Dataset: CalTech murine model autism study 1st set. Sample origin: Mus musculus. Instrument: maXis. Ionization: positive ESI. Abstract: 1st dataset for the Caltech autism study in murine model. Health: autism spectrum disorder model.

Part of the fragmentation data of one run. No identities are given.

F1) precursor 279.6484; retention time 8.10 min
Peak	MZ	relative abundance
1	109.1002	13
2	112.0132	14
3	118.9203	21
4	124.9988	25
5	136.9296	21
6	139.0242	14
7	154.9422	26
8	172.9524	33
9	184.0717	16
10	209.0438	13
11	210.9680	16
12	215.9552	18
13	240.0997	100
14	255.0046	13

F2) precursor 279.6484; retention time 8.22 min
Peak	MZ	relative abundance
1	81.0681	24
2	104.1072	31
3	112.9885	38
4	118.9202	66
5	136.9316	48
6	147.1208	24
7	162.9493	35
8	180.9572	20
9	184.0742	100
10	210.9685	26
11	228.9795	30
12	240.0988	33
13	250.1092	23
14	271.1376	29

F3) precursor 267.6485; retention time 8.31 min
Peak	MZ	relative abundance
1	81.0734	8
2	95.0867	9
3	112.9905	9
4	125.0016	16
5	152.0415	10
6	181.0259	9
7	184.0731	88
8	198.9615	10
9	236.9899	9
10	240.0310	8
11	240.1011	100
12	258.0368	9
13	258.1427	16
14	266.0150	9

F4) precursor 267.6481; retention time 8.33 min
Peak	MZ	relative abundance
1	86.0975	8
2	104.1084	12
3	105.1059	7
4	112.9929	13
5	118.9212	7
6	125.0014	14
7	162.9462	8
8	180.9532	8
9	181.0222	10
10	184.0738	63
11	184.8779	7
12	185.0764	8
13	210.0867	7
14	240.0996	100

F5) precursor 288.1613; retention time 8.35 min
Peak	MZ	relative abundance
1	86.0981	24
2	118.9203	92
3	124.9989	55
4	184.0730	59
5	189.0217	25
6	191.1423	22
7	226.0111	22
8	240.0977	65
9	267.8260	24
10	268.1485	54
11	269.1532	34
12	272.1236	23
13	277.1551	100
14	288.1655	49

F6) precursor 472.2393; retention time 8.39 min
Peak	MZ	relative abundance
1	142.0277	100
2	162.0240	35
3	179.0559	29
4	184.0763	31
5	308.0890	74
6	313.2746	75
7	387.1444	39
8	392.7259	32
9	393.2357	39
10	414.3049	34
11	431.3229	27
12	433.2332	89
13	463.2357	41
14	463.7367	31

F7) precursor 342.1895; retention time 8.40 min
Peak	MZ	relative abundance
1	124.9999	20
2	142.0325	12
3	165.0733	9
4	165.1608	10
5	184.0727	50
6	210.0321	10
7	212.1141	13
8	223.0837	10
9	240.0954	12
10	279.1165	11
11	309.6960	10
12	313.2651	16
13	325.2132	12
14	342.1902	100

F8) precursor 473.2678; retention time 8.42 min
Peak	MZ	relative abundance
1	136.9329	14
2	184.0744	36
3	313.2748	39
4	398.2227	11
5	415.2241	20
6	433.2335	100
7	434.2358	33
8	442.7422	21
9	449.2000	20
10	470.3290	41
11	471.2596	19
12	471.3345	16
13	471.7499	18
14	473.2683	44

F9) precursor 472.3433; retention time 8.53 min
Peak	MZ	relative abundance
1	85.0275	8
2	119.0828	6
3	184.0748	12
4	204.1490	6
5	206.1691	5
6	308.9835	6
7	331.6891	7
8	371.0430	5
9	401.9685	5
10	424.1635	5
11	451.2998	6
12	454.1186	6
13	470.2435	6
14	472.3388	100

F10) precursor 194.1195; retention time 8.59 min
Peak	MZ	relative abundance
1	83.0257	7
2	107.0449	10
3	120.0628	11
4	127.0322	11
5	135.0141	9
6	135.0410	43
7	154.1006	9
8	162.1058	9
9	165.0649	9
10	170.9459	7
11	171.9858	10
12	177.9989	8
13	188.0234	7
14	194.1167	100

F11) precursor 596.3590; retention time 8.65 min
Peak	MZ	relative abundance
1	104.1048	5
2	125.0000	13
3	184.0741	100
4	185.0763	7
5	503.1925	4
6	508.2362	3
7	596.3591	90

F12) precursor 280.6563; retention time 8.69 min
Peak	MZ	relative abundance
1	87.1012	42
2	104.1073	96
3	118.9201	66
4	123.1082	42
5	136.9312	99
6	151.1469	42
7	154.9432	88
8	159.0434	45
9	162.9492	53
10	184.0731	100
11	185.0761	64
12	240.1012	56
13	256.9636	42
14	259.8954	47

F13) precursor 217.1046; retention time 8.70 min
Peak	MZ	relative abundance
1	101.1294	14
2	113.9635	14
3	116.0937	9
4	133.9304	16
5	148.0851	7
6	151.9467	6
7	174.9878	4
8	176.9278	6
9	182.1084	8
10	192.9115	14
11	210.0276	4
12	217.1037	100

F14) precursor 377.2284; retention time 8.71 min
Peak	MZ	relative abundance
1	124.9998	15
2	184.0738	58
3	194.1526	6
4	228.1644	6
5	236.1648	7
6	260.9174	7
7	265.2538	6
8	282.2729	6
9	298.1659	8
10	314.1793	8
11	329.9449	7
12	361.1902	7
13	368.7106	7
14	377.2278	100

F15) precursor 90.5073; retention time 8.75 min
Peak	MZ	relative abundance
1	77.9983	49
2	78.9987	10
3	87.0052	100
4	88.0044	35

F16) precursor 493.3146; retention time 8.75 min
Peak	MZ	relative abundance
1	104.1095	19
2	107.0472	4
3	184.0731	72
4	185.0795	6
5	215.8389	5
6	240.1029	5
7	299.0706	6
8	313.2815	9
9	315.8312	4
10	337.2064	5
11	341.3080	7
12	447.7862	4
13	478.3318	4
14	493.3152	100

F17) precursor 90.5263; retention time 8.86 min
Peak	MZ	relative abundance
1	79.0000	18
2	82.9975	10
3	83.9991	11
4	87.0048	100
5	88.0056	38

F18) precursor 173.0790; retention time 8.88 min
Peak	MZ	relative abundance
1	82.0141	10
2	116.0560	9
3	130.0659	14
4	131.9326	8
5	131.9492	8
6	132.0159	6
7	133.9255	19
8	150.0117	8
9	157.0829	10
10	167.9725	8
11	173.0795	100

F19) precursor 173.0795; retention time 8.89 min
Peak	MZ	relative abundance
1	131.9308	5
2	132.9325	5
3	133.9280	8
4	137.9609	7
5	142.9534	6
6	149.9616	8
7	150.0485	10
8	155.9759	8
9	167.0031	13
10	173.0796	100

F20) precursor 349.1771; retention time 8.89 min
Peak	MZ	relative abundance
1	84.9586	13
2	97.0650	13
3	136.0608	14
4	142.0214	13
5	142.9737	13
6	163.0187	19
7	201.1627	13
8	219.8710	16
9	227.1726	14
10	298.2461	13
11	310.9242	13
12	324.1474	19
13	347.2618	27
14	349.1775	100

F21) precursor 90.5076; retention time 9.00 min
Peak	MZ	relative abundance
1	78.0005	23
2	78.8987	15
3	79.0009	18
4	79.0542	8
5	83.0023	16
6	87.0051	100
7	88.0056	53
8	88.0233	14
9	89.0035	9

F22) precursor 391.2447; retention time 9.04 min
Peak	MZ	relative abundance
1	125.0002	13
2	166.0766	6
3	175.9586	6
4	179.0903	6
5	184.0754	100
6	186.0832	5
7	208.1714	13
8	240.1434	6
9	325.6533	6
10	346.7253	5
11	371.2629	8
12	389.2100	6
13	389.2631	6
14	391.2452	86

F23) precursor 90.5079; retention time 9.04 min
Peak	MZ	relative abundance
1	77.0573	3
2	77.9982	10
3	78.9924	11
4	79.0186	8
5	82.9972	17
6	87.0054	100
7	88.0057	43
8	88.0272	5
9	89.0036	10

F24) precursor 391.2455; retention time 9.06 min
Peak	MZ	relative abundance
1	124.9973	11
2	180.9587	7
3	184.0748	68
4	223.0659	13
5	225.0415	8
6	259.2531	7
7	299.0559	7
8	337.2669	7
9	362.2426	7
10	371.2572	11
11	380.7660	6
12	382.7367	9
13	389.2584	11
14	391.2429	100

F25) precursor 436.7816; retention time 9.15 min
Peak	MZ	relative abundance
1	83.0897	10
2	125.0006	13
3	171.1422	16
4	185.1176	15
5	223.0838	12
6	264.2870	16
7	300.8578	11
8	359.2368	16
9	367.1974	100
10	368.2022	23
11	410.2260	11
12	417.2683	11
13	432.2960	11
14	436.7841	58

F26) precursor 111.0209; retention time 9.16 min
Peak	MZ	relative abundance
1	77.9993	42
2	79.0005	17
3	82.9957	11
4	87.0042	100
5	88.0045	99
6	89.0016	11
7	96.0105	52
8	97.0108	69
9	97.0443	11
10	98.0016	16
11	98.0196	11
12	99.0153	16
13	100.0118	33
14	109.0197	43

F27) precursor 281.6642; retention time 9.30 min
Peak	MZ	relative abundance
1	79.0281	55
2	88.0408	61
3	90.9779	51
4	112.9911	67
5	118.9221	77
6	120.9181	43
7	124.9990	52
8	136.9318	100
9	174.9061	48
10	184.0676	93
11	185.1194	40
12	210.9699	49
13	240.2744	49
14	247.2405	57

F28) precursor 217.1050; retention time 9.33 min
Peak	MZ	relative abundance
1	80.9455	7
2	112.0291	6
3	115.9641	8
4	131.0008	6
5	133.9278	6
6	135.9242	8
7	149.0133	6
8	170.0988	5
9	174.9796	6
10	176.9537	7
11	176.9861	6
12	196.1123	8
13	206.0964	8
14	217.1048	100

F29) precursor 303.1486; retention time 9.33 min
Peak	MZ	relative abundance
1	88.0376	68
2	136.9319	70
3	192.9601	68
4	210.9690	99
5	241.0042	49
6	251.1476	54
7	254.9957	57
8	282.1628	57
9	282.7711	45
10	283.1475	78
11	291.1796	100
12	300.1818	54
13	301.1436	70
14	303.1455	81

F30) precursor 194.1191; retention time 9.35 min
Peak	MZ	relative abundance
1	99.9852	14
2	125.9648	9
3	131.0016	12
4	135.0466	37
5	151.1190	9
6	152.9292	9
7	155.9707	12
8	170.9787	5
9	189.0425	8
10	194.1195	100

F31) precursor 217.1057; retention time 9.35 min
Peak	MZ	relative abundance
1	93.0709	4
2	112.0302	8
3	133.9324	11
4	149.0178	11
5	157.0237	10
6	163.9918	4
7	196.0880	8
8	196.1137	13
9	210.8874	6
10	217.1055	100

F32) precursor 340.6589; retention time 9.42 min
Peak	MZ	relative abundance
1	91.0560	49
2	125.1343	41
3	136.9330	68
4	154.9451	56
5	163.0137	51
6	192.9594	66
7	200.1757	49
8	205.0320	47
9	239.0019	59
10	240.0999	54
11	257.0164	57
12	320.1502	74
13	329.1573	100
14	338.6625	56

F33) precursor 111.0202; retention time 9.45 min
Peak	MZ	relative abundance
1	77.9957	16
2	79.0000	24
3	84.9949	15
4	87.0051	79
5	88.0047	100
6	89.0015	20
7	93.0018	27
8	96.0090	27
9	97.0111	77
10	98.0038	19
11	99.0170	16
12	100.0105	29
13	101.0081	24
14	109.0188	21

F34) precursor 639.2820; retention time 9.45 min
Peak	MZ	relative abundance
1	118.9216	4
2	125.0001	7
3	184.0736	100
4	185.0782	6
5	316.9959	10
6	342.1417	4
7	379.1205	4
8	391.0351	4
9	421.1946	3
10	477.2339	9
11	495.2440	4
12	636.4245	11
13	637.4226	3
14	639.2842	49

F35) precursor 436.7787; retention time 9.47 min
Peak	MZ	relative abundance
1	86.0934	6
2	155.0044	7
3	184.0690	7
4	191.0364	6
5	241.9687	6
6	247.0914	5
7	259.1002	7
8	367.1959	100
9	368.2005	23
10	369.2042	11
11	370.2051	5
12	396.2610	5
13	399.4182	5
14	436.7790	23

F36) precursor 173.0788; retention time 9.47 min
Peak	MZ	relative abundance
1	110.9788	7
2	114.9776	14
3	125.9640	11
4	131.9297	9
5	133.9353	8
6	138.9809	9
7	155.9803	12
8	167.9701	7
9	173.0797	100

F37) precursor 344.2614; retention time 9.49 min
Peak	MZ	relative abundance
1	149.9425	14
2	188.8776	15
3	197.0483	14
4	226.9604	16
5	240.2335	15
6	240.2733	20
7	298.2548	24
8	322.6717	17
9	327.2313	17
10	331.0468	16
11	342.1923	16
12	342.2478	15
13	342.3050	20
14	344.2600	100

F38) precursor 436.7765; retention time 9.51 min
Peak	MZ	relative abundance
1	86.0957	15
2	159.0677	9
3	181.0578	7
4	205.0689	7
5	225.0775	9
6	236.1364	9
7	339.2930	12
8	367.1947	100
9	368.0566	8
10	368.1998	23
11	421.0232	7
12	429.9385	8
13	431.8683	8
14	436.7777	84

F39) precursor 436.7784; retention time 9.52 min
Peak	MZ	relative abundance
1	86.0941	7
2	125.0016	12
3	163.0161	12
4	184.0736	7
5	204.9786	7
6	253.0346	7
7	299.6754	7
8	334.8712	8
9	367.1956	100
10	368.1941	14
11	419.2596	8
12	433.1088	7
13	434.2985	8
14	436.7762	42

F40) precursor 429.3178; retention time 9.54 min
Peak	MZ	relative abundance
1	85.0251	1
2	165.0891	2
3	239.0571	1
4	311.2992	2
5	312.2997	2
6	315.1163	1
7	360.1527	1
8	369.2191	1
9	375.6741	1
10	397.2713	1
11	400.7141	1
12	427.2597	1
13	427.3542	2
14	429.3200	100

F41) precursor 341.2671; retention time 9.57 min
Peak	MZ	relative abundance
1	118.9236	6
2	135.0026	8
3	151.9828	6
4	187.1466	8
5	227.0977	6
6	237.1772	9
7	254.9078	7
8	267.9903	6
9	274.9505	7
10	295.9094	6
11	304.1925	6
12	327.1008	8
13	339.3516	6
14	341.2669	100

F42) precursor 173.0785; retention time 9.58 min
Peak	MZ	relative abundance
1	108.9149	9
2	110.9731	6
3	131.9320	19
4	132.9697	8
5	138.9697	11
6	149.9392	19
7	156.9780	11
8	164.9737	8
9	173.0797	100

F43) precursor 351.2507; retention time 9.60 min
Peak	MZ	relative abundance
1	147.1180	6
2	160.0325	6
3	167.0275	7
4	219.8892	7
5	233.1591	6
6	233.1938	7
7	264.2698	5
8	308.6672	7
9	311.2139	6
10	324.1097	5
11	348.7430	6
12	349.1870	12
13	349.7505	6
14	351.2527	100

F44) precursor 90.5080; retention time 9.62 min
Peak	MZ	relative abundance
1	77.9993	21
2	78.9998	63
3	87.0043	100
4	88.0080	15
5	89.0032	8

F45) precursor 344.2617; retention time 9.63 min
Peak	MZ	relative abundance
1	89.0236	6
2	118.9266	5
3	140.9852	10
4	181.0515	8
5	184.0801	6
6	238.9827	6
7	240.2661	21
8	241.2789	6
9	245.2180	6
10	328.2298	5
11	342.1260	7
12	342.1535	6
13	342.3020	10
14	344.2616	100

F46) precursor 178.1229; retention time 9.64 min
Peak	MZ	relative abundance
1	91.0539	6
2	95.0642	8
3	114.9475	7
4	119.0514	14
5	128.9870	6
6	153.9322	4
7	155.9394	10
8	159.0038	13
9	160.9413	4
10	178.1242	100

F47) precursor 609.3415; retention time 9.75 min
Peak	MZ	relative abundance
1	184.0719	13
2	270.9799	6
3	326.7370	5
4	330.9861	5
5	367.1972	9
6	422.2496	5
7	425.3293	15
8	478.3250	9
9	482.8231	6
10	506.3626	9
11	533.2758	6
12	606.3848	8
13	607.3199	11
14	609.3410	100

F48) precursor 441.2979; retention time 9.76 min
Peak	MZ	relative abundance
1	99.9895	5
2	126.1379	6
3	175.0369	5
4	175.1050	5
5	205.0223	4
6	212.0682	6
7	311.0782	4
8	319.1932	4
9	337.2065	11
10	371.1992	4
11	389.7188	6
12	398.7597	7
13	439.2874	5
14	441.2971	100

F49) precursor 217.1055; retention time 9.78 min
Peak	MZ	relative abundance
1	81.0710	12
2	131.0019	16
3	132.9577	5
4	133.9329	6
5	145.0914	4
6	149.0112	11
7	160.1219	5
8	164.9972	7
9	192.9632	4
10	197.1207	35
11	197.8980	6
12	206.1200	19
13	215.0139	6
14	217.1064	100

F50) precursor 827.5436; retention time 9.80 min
Peak	MZ	relative abundance
1	125.0022	10
2	184.0733	100
3	237.1231	3
4	286.8548	5
5	367.1920	4
6	380.1581	5
7	421.0426	4
8	423.1515	5
9	424.9919	3
10	425.2029	4
11	425.2685	89
12	426.2678	32
13	427.2524	4
14	506.3729	4

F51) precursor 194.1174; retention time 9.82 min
Peak	MZ	relative abundance
1	135.0463	27
2	152.9381	9
3	156.9842	7
4	170.9569	14
5	178.9902	7
6	194.1205	100

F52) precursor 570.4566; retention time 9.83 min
Peak	MZ	relative abundance
1	89.0599	17
2	107.0876	8
3	133.0857	41
4	162.0232	13
5	184.0752	42
6	283.1809	10
7	308.0880	12
8	353.2552	9
9	371.1479	10
10	371.2283	60
11	504.3445	12
12	508.3666	8
13	518.1944	9
14	570.4566	100

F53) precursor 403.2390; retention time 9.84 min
Peak	MZ	relative abundance
1	173.0842	5
2	174.0846	4
3	184.0714	13
4	188.1081	16
5	228.1360	7
6	373.1896	7
7	374.1944	3
8	401.2677	100
9	403.2398	30

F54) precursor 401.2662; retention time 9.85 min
Peak	MZ	relative abundance
1	174.0898	3
2	184.0735	9
3	343.1576	4
4	343.1930	4
5	345.1577	3
6	347.1915	4
7	373.1917	3
8	378.9988	3
9	380.2608	3
10	398.7565	12
11	399.2642	11
12	399.3136	6
13	399.7632	3
14	401.2680	100

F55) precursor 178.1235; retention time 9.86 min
Peak	MZ	relative abundance
1	119.0522	17
2	120.0589	5
3	135.9260	4
4	137.9517	5
5	155.9328	4
6	159.0748	4
7	159.9760	6
8	163.9739	5
9	178.1245	100

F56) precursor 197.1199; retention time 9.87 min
Peak	MZ	relative abundance
1	109.0984	11
2	112.9875	14
3	129.9812	12
4	131.0033	100
5	133.1387	13
6	145.9746	12
7	149.0117	44
8	153.1291	9
9	155.9795	15
10	157.9726	12
11	167.0198	30
12	175.1451	13
13	191.9664	12
14	197.1198	84

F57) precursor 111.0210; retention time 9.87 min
Peak	MZ	relative abundance
1	78.0017	45
2	79.0006	53
3	79.9998	50
4	83.9962	23
5	88.0055	100
6	89.0012	52
7	89.9005	30
8	97.0111	90
9	98.0019	34
10	100.0132	71
11	101.0059	41
12	106.0154	39
13	108.9882	27
14	109.0120	28

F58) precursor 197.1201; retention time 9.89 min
Peak	MZ	relative abundance
1	81.0722	17
2	86.9762	8
3	95.0844	31
4	97.1053	7
5	98.9771	11
6	107.0881	7
7	112.9893	19
8	127.1073	7
9	131.0030	100
10	134.9894	7
11	149.0123	57
12	167.0282	16
13	175.1472	11
14	197.1206	93

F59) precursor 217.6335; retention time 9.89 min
Peak	MZ	relative abundance
1	81.0691	5
2	83.0867	4
3	95.0846	7
4	100.9919	5
5	112.9908	9
6	123.1159	4
7	131.0008	47
8	133.1008	4
9	149.0112	25
10	161.1327	4
11	167.0259	8
12	177.1648	3
13	197.1192	100
14	206.1256	44

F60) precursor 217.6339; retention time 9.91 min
Peak	MZ	relative abundance
1	81.0703	9
2	95.0866	8
3	98.9756	12
4	119.0891	6
5	121.0983	7
6	123.1178	8
7	131.0027	60
8	135.1214	5
9	149.0154	10
10	167.0274	9
11	171.0999	5
12	197.1212	100
13	206.1258	53
14	216.1223	5

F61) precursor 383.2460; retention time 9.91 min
Peak	MZ	relative abundance
1	79.0566	20
2	81.0711	21
3	122.0319	17
4	142.0248	22
5	151.1481	16
6	185.0099	30
7	251.1027	30
8	257.0702	17
9	263.2357	100
10	264.2243	16
11	335.1676	39
12	336.1732	16
13	337.2739	39
14	338.2841	20

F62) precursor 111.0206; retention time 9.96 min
Peak	MZ	relative abundance
1	78.0027	29
2	78.9998	100
3	83.9974	52
4	87.0048	51
5	88.0052	72
6	96.0106	17
7	97.0102	62
8	97.9994	48
9	98.0168	31
10	98.9950	12
11	100.0133	71
12	105.9968	15
13	106.0148	15
14	109.0217	20

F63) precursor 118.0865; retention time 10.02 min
Peak	MZ	relative abundance
1	76.9323	6
2	118.0863	100

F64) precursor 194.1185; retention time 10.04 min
Peak	MZ	relative abundance
1	80.9488	12
2	133.0858	15
3	135.0438	69
4	144.9862	12
5	151.9261	4
6	154.9723	7
7	172.9905	10
8	178.9907	10
9	185.0240	6
10	194.1191	100

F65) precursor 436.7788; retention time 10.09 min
Peak	MZ	relative abundance
1	163.0161	20
2	177.0254	11
3	237.0826	11
4	259.9562	10
5	355.0705	8
6	365.1834	9
7	367.1934	100
8	368.1975	16
9	370.1823	10
10	385.1987	8
11	396.1327	12
12	424.3087	13
13	435.2649	9
14	436.7816	79

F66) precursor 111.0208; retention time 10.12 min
Peak	MZ	relative abundance
1	78.9794	18
2	78.9983	55
3	84.0025	31
4	86.9818	9
5	87.0077	16
6	88.0048	57
7	97.0099	100
8	98.0085	16
9	99.0156	18
10	100.0139	83
11	102.9521	10
12	109.0174	15
13	111.0191	15

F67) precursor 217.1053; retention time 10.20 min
Peak	MZ	relative abundance
1	81.0711	8
2	132.9712	4
3	133.9311	16
4	143.0865	3
5	152.9756	6
6	174.9045	13
7	196.2267	6
8	202.1364	6
9	217.1043	100

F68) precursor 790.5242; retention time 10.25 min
Peak	MZ	relative abundance
1	184.0738	100
2	185.0761	4
3	649.5141	3
4	788.6144	17
5	790.5249	36

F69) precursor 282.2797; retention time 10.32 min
Peak	MZ	relative abundance
1	83.0886	8
2	95.0864	6
3	97.1025	7
4	99.0428	6
5	115.0994	6
6	135.1191	10
7	136.1191	8
8	170.1611	9
9	177.1179	6
10	235.9239	7
11	247.2430	11
12	265.2575	16
13	266.2604	7
14	282.2820	100

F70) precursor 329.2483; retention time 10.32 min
Peak	MZ	relative abundance
1	81.0700	8
2	107.0843	13
3	109.1011	10
4	131.0863	16
5	147.1135	12
6	159.0767	8
7	163.1503	19
8	175.1372	8
9	179.1076	7
10	187.1099	8
11	227.1407	13
12	263.8918	10
13	304.6734	8
14	329.2525	100

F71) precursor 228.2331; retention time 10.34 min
Peak	MZ	relative abundance
1	98.9747	4
2	120.9782	5
3	145.9557	14
4	163.9652	6
5	166.9811	3
6	176.9784	7
7	182.9885	5
8	185.1414	9
9	187.9818	5
10	228.2359	100

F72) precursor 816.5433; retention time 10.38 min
Peak	MZ	relative abundance
1	184.0741	100
2	185.0753	5
3	627.5377	13
4	628.5355	12
5	812.5451	5
6	813.5521	4
7	813.6921	7
8	814.6890	3
9	816.5430	24

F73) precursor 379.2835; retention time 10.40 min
Peak	MZ	relative abundance
1	132.0928	4
2	165.0579	4
3	189.0101	4
4	195.1237	3
5	198.1411	6
6	218.9727	4
7	259.2426	4
8	263.1318	4
9	337.2505	10
10	344.1993	5
11	363.3018	4
12	377.2626	9
13	377.3152	5
14	379.2844	100

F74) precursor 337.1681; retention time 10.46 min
Peak	MZ	relative abundance
1	165.0225	14
2	169.0314	13
3	170.9934	22
4	174.9900	17
5	179.0144	15
6	181.0550	23
7	185.0183	13
8	188.9992	30
9	193.0585	18
10	199.0053	17
11	201.0220	14
12	225.0215	13
13	335.1468	24
14	337.1699	100

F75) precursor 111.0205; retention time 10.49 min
Peak	MZ	relative abundance
1	74.9378	13
2	79.0014	12
3	87.0054	18
4	88.0036	84
5	89.0022	41
6	89.0847	21
7	91.0036	24
8	96.0852	14
9	97.0102	100
10	98.0008	19
11	99.0002	17
12	100.0072	9
13	107.0091	18
14	109.0188	16

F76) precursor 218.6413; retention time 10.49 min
Peak	MZ	relative abundance
1	81.0722	7
2	93.0687	7
3	111.1150	7
4	119.0055	11
5	131.0002	44
6	132.9962	8
7	149.0153	59
8	167.0249	10
9	192.1812	8
10	198.1283	16
11	198.8280	10
12	207.1317	38
13	209.1333	9
14	217.1035	100

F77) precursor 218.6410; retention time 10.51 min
Peak	MZ	relative abundance
1	86.9782	7
2	100.9920	7
3	101.0973	6
4	107.0834	8
5	127.1136	6
6	131.0017	40
7	148.9753	6
8	149.0112	25
9	167.0249	8
10	176.1170	8
11	176.9520	6
12	198.1386	10
13	207.1329	66
14	217.1041	100

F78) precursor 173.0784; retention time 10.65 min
Peak	MZ	relative abundance
1	114.0626	8
2	116.8819	4
3	117.0102	4
4	133.9277	7
5	151.9391	11
6	173.0794	100

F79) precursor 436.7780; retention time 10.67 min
Peak	MZ	relative abundance
1	86.0976	10
2	184.0752	9
3	199.0124	7
4	210.9729	9
5	265.1162	12
6	367.1976	100
7	368.2042	23
8	371.1790	8
9	383.8249	9
10	389.7435	12
11	413.7876	7
12	419.2062	8
13	435.2054	10
14	436.7816	73

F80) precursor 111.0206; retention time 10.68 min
Peak	MZ	relative abundance
1	78.9989	39
2	83.9963	13
3	88.0042	76
4	89.0028	21
5	97.0111	100
6	98.0021	33
7	99.0117	19
8	100.0128	89
9	101.0662	8
10	106.0123	45
11	109.0198	20

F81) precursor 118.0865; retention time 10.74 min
Peak	MZ	relative abundance
1	94.9431	3
2	118.0866	100

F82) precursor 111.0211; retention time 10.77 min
Peak	MZ	relative abundance
1	78.9994	27
2	81.0443	8
3	83.9955	23
4	88.0037	77
5	93.0007	9
6	97.0104	100
7	98.0000	11
8	100.0137	58
9	102.9453	8
10	106.0179	12
11	109.0150	27
12	111.0221	10

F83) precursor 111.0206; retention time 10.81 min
Peak	MZ	relative abundance
1	78.9984	60
2	84.9944	15
3	88.0052	100
4	97.0125	49
5	99.0149	19
6	100.0138	58
7	107.0134	19
8	109.0204	21
9	111.0205	15

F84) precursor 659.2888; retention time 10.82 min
Peak	MZ	relative abundance
1	89.0583	10
2	133.0895	11
3	235.0218	8
4	269.2251	9
5	349.1592	10
6	517.3547	9
7	519.2468	8
8	529.2327	9
9	557.1857	8
10	582.2606	10
11	645.2905	13
12	656.4951	10
13	657.3726	9
14	659.2909	100

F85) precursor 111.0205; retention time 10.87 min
Peak	MZ	relative abundance
1	88.0063	84
2	89.0038	29
3	91.0087	20
4	92.0071	23
5	97.0097	80
6	99.0004	18
7	100.0131	100
8	101.0058	22
9	101.0940	23
10	109.0184	19

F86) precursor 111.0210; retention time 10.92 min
Peak	MZ	relative abundance
1	78.9996	54
2	83.9961	24
3	84.0826	16
4	88.0036	76
5	93.0004	14
6	97.0088	100
7	97.0970	24
8	98.0031	23
9	100.0107	29
10	101.0099	39
11	106.0158	12
12	109.0209	12
13	111.0203	25

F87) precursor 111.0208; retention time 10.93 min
Peak	MZ	relative abundance
1	79.0002	26
2	84.0013	28
3	84.9427	10
4	88.0041	81
5	89.0019	44
6	91.0135	25
7	97.0113	100
8	98.0017	33
9	100.0125	59
10	100.8521	9
11	101.0110	16
12	106.0153	37
13	109.0175	44
14	111.0214	29

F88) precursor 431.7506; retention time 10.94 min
Peak	MZ	relative abundance
1	86.0938	80
2	125.0006	53
3	163.0155	80
4	176.0019	53
5	179.0118	72
6	184.0627	69
7	186.9956	77
8	217.0205	50
9	219.0028	48
10	279.0800	73
11	296.8505	55
12	355.1649	62
13	382.1702	100
14	429.1318	50

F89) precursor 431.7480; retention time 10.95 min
Peak	MZ	relative abundance
1	86.0985	35
2	124.9987	52
3	140.9884	34
4	157.0152	28
5	163.0168	70
6	179.0129	30
7	181.0153	41
8	184.0731	100
9	193.0285	32
10	211.0276	32
11	213.0256	38
12	249.0409	36
13	256.9986	28
14	383.1681	34

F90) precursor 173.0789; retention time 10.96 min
Peak	MZ	relative abundance
1	130.0605	7
2	131.0814	13
3	132.0570	9
4	133.9357	8
5	145.0777	7
6	155.1144	13
7	173.0801	100

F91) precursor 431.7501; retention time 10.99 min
Peak	MZ	relative abundance
1	87.1041	30
2	152.9861	34
3	163.0118	31
4	177.0260	37
5	184.0728	100
6	203.0155	34
7	211.0228	48
8	219.0144	34
9	223.0228	34
10	233.0547	39
11	235.0316	42
12	382.1792	52
13	402.2073	33
14	419.2579	37
